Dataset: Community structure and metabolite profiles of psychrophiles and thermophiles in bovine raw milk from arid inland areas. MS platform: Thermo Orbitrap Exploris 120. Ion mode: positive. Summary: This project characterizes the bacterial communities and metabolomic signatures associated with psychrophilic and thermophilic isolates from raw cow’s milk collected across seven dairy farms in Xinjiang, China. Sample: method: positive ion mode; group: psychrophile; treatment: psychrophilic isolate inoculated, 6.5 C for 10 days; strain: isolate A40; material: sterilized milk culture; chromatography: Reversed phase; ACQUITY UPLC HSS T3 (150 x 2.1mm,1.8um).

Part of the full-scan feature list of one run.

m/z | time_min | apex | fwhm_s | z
431.6302 | 4.08 | 4.1e4 | 16 | -
155.1069 | 4.09 | 9.6e4 | 4 | -
259.3809 | 4.09 | 7.4e4 | 7 | -
195.1189 | 4.09 | 4.8e4 | 3 | -
125.9864 | 4.10 | 1.3e5 | 21 | -
379.2496 | 4.10 | 7.9e4 | 2 | 2
352.2318 | 4.10 | 6.1e4 | 10 | -
375.7675 | 4.10 | 5.5e4 | 4 | 2
324.6214 | 4.10 | 7.3e4 | 7 | -
173.1175 | 4.10 | 5.7e4 | 4 | -
370.7378 | 4.10 | 4.2e4 | 4 | -
109.1014 | 4.11 | 7.2e4 | 5 | -
276.7909 | 4.11 | 5.3e4 | 8 | -
281.9867 | 4.11 | 4.0e4 | 3 | -
340.2600 | 4.11 | 2.9e5 | 2 | 2
445.9713 | 4.11 | 1.8e5 | 23 | 3
362.9876 | 4.11 | 1.3e5 | 18 | -
679.5123 | 4.11 | 1.3e5 | 2 | 1
701.4944 | 4.11 | 1.1e5 | 2 | 1
153.0774 | 4.12 | 1.0e5 | 14 | -
251.1759 | 4.12 | 6.7e4 | 5 | -
195.0880 | 4.12 | 2.9e5 | 21 | 1
567.3648 | 4.12 | 8.6e4 | 4 | 1
267.9858 | 4.13 | 1.6e5 | 23 | -
217.0700 | 4.13 | 8.9e4 | 16 | -
401.2626 | 4.13 | 7.9e4 | 2 | 2
460.3122 | 4.13 | 6.1e4 | 5 | -
603.3416 | 4.13 | 5.7e4 | 4 | 1
323.4729 | 4.13 | 1.9e5 | 22 | -
668.4530 | 4.13 | 1.9e5 | 20 | 2
645.9384 | 4.13 | 5.1e4 | 18 | -
112.0181 | 4.14 | 3.1e5 | 18 | -
445.6369 | 4.14 | 2.1e5 | 20 | -
284.1862 | 4.14 | 5.5e4 | 4 | -
483.6477 | 4.14 | 5.5e4 | 18 | -
102.0340 | 4.14 | 2.7e5 | 10 | -
430.9614 | 4.14 | 8.6e4 | 20 | 3
281.7859 | 4.14 | 3.9e4 | 2 | -
238.1208 | 4.14 | 1.3e5 | 2 | -
334.9811 | 4.14 | 1.2e5 | 14 | -
